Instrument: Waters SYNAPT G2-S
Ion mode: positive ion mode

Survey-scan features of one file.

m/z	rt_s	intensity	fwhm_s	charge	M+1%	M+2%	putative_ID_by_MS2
152.032	55	2.1e4	17	-	-	-
137.046	55	9.5e3	12	-	-	-	C5H5N4O+
130.050	55	7.1e3	25	-	-	-
393.981	55	5.3e3	17	1	13	-
423.007	55	4.9e3	17	-	-	-
226.119	55	3.5e3	17	-	-	-
142.086	55	3.4e3	17	-	-	-
415.962	55	2.8e3	17	-	-	-
145.049	55	2.6e3	17	-	-	-
293.056	55	1.6e3	20	-	-	-
220.063	55	1.5e3	15	-	-	-
231.160	55	1.5e3	40	-	-	-
444.989	55	1.5e3	17	-	-	-
174.015	55	1.5e3	20	-	-	-
190.119	55	1.2e3	17	-	-	-
158.092	55	1.1e3	20	-	-	-
166.072	60	4.9e4	15	1	9	-	C6H8N5O+
367.149	60	2.6e4	15	1	21	-
262.128	60	6.5e3	20	-	-	-
201.956	60	5.0e3	25	1	8	-
389.131	60	4.9e3	15	-	-	-
247.107	60	3.5e3	15	-	-	-
153.039	60	3.3e3	15	-	-	-
149.046	60	3.3e3	15	-	-	-
147.044	60	2.4e3	15	-	-	-
271.074	60	2.3e3	15	-	-	-
418.130	60	1.9e3	15	-	-	-
124.050	60	1.8e3	15	-	-	-
110.035	60	1.6e3	20	-	-	-
261.987	60	1.6e3	25	-	-	-
284.074	60	1.3e3	15	-	-	-
349.139	60	1.2e3	15	-	-	-
182.027	60	1.1e3	15	-	-	-
481.934	60	1.1e3	17	-	-	-
160.108	63	3.3e4	12	-	-	-
146.081	63	2.3e4	17	-	-	-
235.119	63	9.8e3	17	-	-	-
344.058	63	9.3e3	12	-	-	-
136.076	63	7.4e3	17	-	-	-
204.134	63	6.4e3	12	-	-	-
165.055	63	5.2e3	17	-	-	-
167.056	63	4.4e3	20	-	-	-
123.044	63	4.3e3	17	-	-	-
119.049	63	4.0e3	17	-	-	-
215.139	63	3.8e3	20	-	-	-
168.063	63	3.7e3	17	-	-	-
101.060	63	3.4e3	29	-	-	-
184.057	63	3.2e3	17	-	-	-
407.114	63	3.0e3	17	-	-	-
325.053	63	2.4e3	24	-	-	-
202.118	63	2.3e3	12	-	-	-
220.119	63	2.1e3	20	-	-	-
127.039	63	2.1e3	20	-	-	-
213.123	63	1.9e3	25	-	-	-
263.109	63	1.8e3	20	-	-	-
124.991	63	1.8e3	17	-	-	-
353.083	63	1.5e3	20	-	-	-
197.005	63	1.3e3	17	-	-	-
354.128	63	1.3e3	17	-	-	-
169.059	63	1.2e3	25	-	-	-
229.032	63	1.1e3	23	-	-	-
230.138	63	1.0e3	17	-	-	-
239.100	66	4.1e4	15	-	-	-
284.019	66	5.2e3	24	-	-	-
217.118	66	5.1e3	15	-	-	-
194.042	66	4.1e3	12	-	-	-
262.037	66	4.0e3	24	-	-	-
216.032	66	3.9e3	24	-	-	-
367.063	66	3.6e3	15	-	-	-
112.075	66	3.5e3	20	-	-	-
306.001	66	3.4e3	17	-	-	-
199.107	66	3.1e3	23	-	-	-
261.082	66	3.0e3	15	-	-	-
157.097	66	2.5e3	23	-	-	-
204.063	66	2.4e3	15	-	-	-
110.060	66	2.1e3	20	-	-	-
199.021	66	2.0e3	20	-	-	-
175.108	66	1.7e3	25	-	-	-
129.102	66	1.4e3	29	-	-	-
288.144	66	1.3e3	28	-	-	-
247.128	71	2.4e4	17	-	-	-
241.154	71	2.0e4	33	1	13	-
231.084	71	1.9e4	17	1	8	-
118.086	71	1.2e4	20	-	-	-
269.110	71	6.4e3	17	-	-	-
230.102	71	4.5e3	12	-	-	-
198.074	71	4.1e3	17	-	-	-
112.051	71	3.7e3	17	-	-	-
121.065	71	2.5e3	17	-	-	-
184.097	71	1.9e3	23	-	-	-
384.187	71	1.9e3	23	1	29	-
119.016	71	1.5e3	17	-	-	-
308.085	71	1.3e3	23	-	-	-
291.092	71	1.3e3	17	-	-	-
172.096	71	1.2e3	15	-	-	-
144.992	71	1.1e3	48	-	-	-
366.176	71	1.1e3	17	-	-	-
291.162	71	1.0e3	25	-	-	-
174.124	75	7.0e4	21	1	9	-
222.038	75	1.3e3	20	-	-	-
224.066	75	1.3e3	17	-	-	-
171.063	80	9.1e3	17	-	-	-
144.066	80	8.4e3	17	-	-	-
125.023	80	8.1e3	25	-	-	-
136.039	80	4.9e3	17	-	-	-
311.123	80	3.4e3	21	-	-	-
326.086	80	2.5e3	12	-	-	-
253.116	80	2.3e3	20	-	-	-
226.154	80	1.9e3	28	-	-	-
341.047	80	1.7e3	20	-	-	-
193.045	80	1.7e3	23	-	-	-
143.081	80	1.3e3	17	-	-	-
143.033	80	1.1e3	20	-	-	-
300.051	80	9.8e2	21	-	-	-
229.154	83	1.2e5	43	1	11	-
153.066	83	2.7e4	17	1	8	-
276.144	83	1.7e4	12	-	-	-
343.063	83	1.4e4	17	-	-	-
189.043	83	3.9e3	20	-	-	-
365.045	83	2.7e3	20	-	-	-
140.082	83	2.4e3	17	-	-	-
167.031	83	1.7e3	28	-	-	-
287.020	83	1.6e3	17	-	-	-
115.069	83	1.3e3	17	-	-	-
185.093	83	1.0e3	25	-	-	-
115.966	83	1.0e3	32	-	-	-
173.078	88	1.2e5	15	1	6	-
154.050	88	1.5e4	12	1	8	-
203.081	88	1.5e4	15	1	14	-	C11H11N2O2+
182.067	88	1.2e4	12	-	-	-
187.058	88	9.1e3	12	-	-	-
261.098	88	7.0e3	20	-	-	-
218.138	88	7.0e3	15	1	16	-
166.050	88	5.9e3	15	-	-	-
184.060	88	4.1e3	15	-	-	-
157.076	88	3.8e3	15	-	-	-
235.048	88	2.9e3	12	-	-	-
251.137	88	2.9e3	15	-	-	-
148.040	88	2.1e3	20	-	-	-
186.055	88	2.0e3	15	-	-	-
139.003	88	1.6e3	28	-	-	-
205.052	88	1.5e3	23	-	-	-
159.065	88	1.5e3	25	-	-	-
407.115	91	1.0e4	17	-	-	-
260.149	91	1.0e4	17	1	13	-
257.113	91	8.3e3	17	-	-	-
168.063	91	4.7e3	17	-	-	-
232.064	91	3.7e3	12	-	-	-
322.038	91	2.3e3	35	-	-	-
244.061	91	1.9e3	28	-	-	-
158.081	91	1.5e3	29	-	-	-
429.096	91	1.4e3	12	-	-	-
159.957	91	1.2e3	32	-	-	-
222.078	91	1.1e3	32	-	-	-
136.062	95	1.3e4	12	-	-	-
380.095	95	1.8e3	29	-	-	-
184.028	95	1.2e3	12	-	-	-
262.165	100	4.5e4	17	-	-	-
350.084	100	3.0e4	17	-	-	-
152.071	100	1.8e4	17	-	-	-
249.085	100	1.0e4	17	1	15	-
227.103	100	7.9e3	20	-	-	-
384.114	100	7.6e3	29	1	21	-
252.073	100	7.2e3	24	-	-	-
150.091	100	7.0e3	20	-	-	-
174.054	100	3.6e3	24	-	-	-
110.060	100	2.9e3	29	-	-	-
209.092	100	2.7e3	29	-	-	-
273.059	100	1.6e3	17	-	-	-
290.160	103	7.4e4	17	1	13	-
171.063	103	5.7e4	12	-	-	-
223.106	103	1.4e4	17	-	-	-
275.110	103	1.1e4	25	-	-	-
247.108	103	8.3e3	12	-	-	-
193.045	103	5.5e3	17	-	-	-
288.144	103	5.0e3	17	-	-	-
334.185	103	4.2e3	17	-	-	-
245.149	103	3.9e3	22	-	-	-
210.075	103	2.9e3	28	-	-	-
213.074	103	2.5e3	22	-	-	-
192.065	103	2.2e3	17	-	-	-
222.075	103	2.1e3	41	-	-	-
183.065	103	1.8e3	32	-	-	-
130.086	103	1.6e3	29	-	-	-
533.237	103	1.4e3	17	-	-	-
110.035	103	1.4e3	17	-	-	-
120.081	108	1.2e5	17	1	9	-	C8H10N+
121.029	108	1.1e5	17	-	-	-
327.068	108	1.0e5	17	-	-	-
302.159	108	4.2e4	14	-	-	-
218.042	108	2.9e4	17	-	-	-
129.055	108	2.4e4	17	-	-	-
166.086	108	2.3e4	17	-	-	-
221.092	108	2.2e4	17	1	14	-
401.141	108	1.8e4	17	-	-	-
175.087	108	1.6e4	17	1	12	-
103.054	108	1.3e4	24	-	-	-
282.118	108	9.6e3	14	-	-	-
180.102	108	6.1e3	17	-	-	-
107.049	108	4.7e3	17	-	-	-
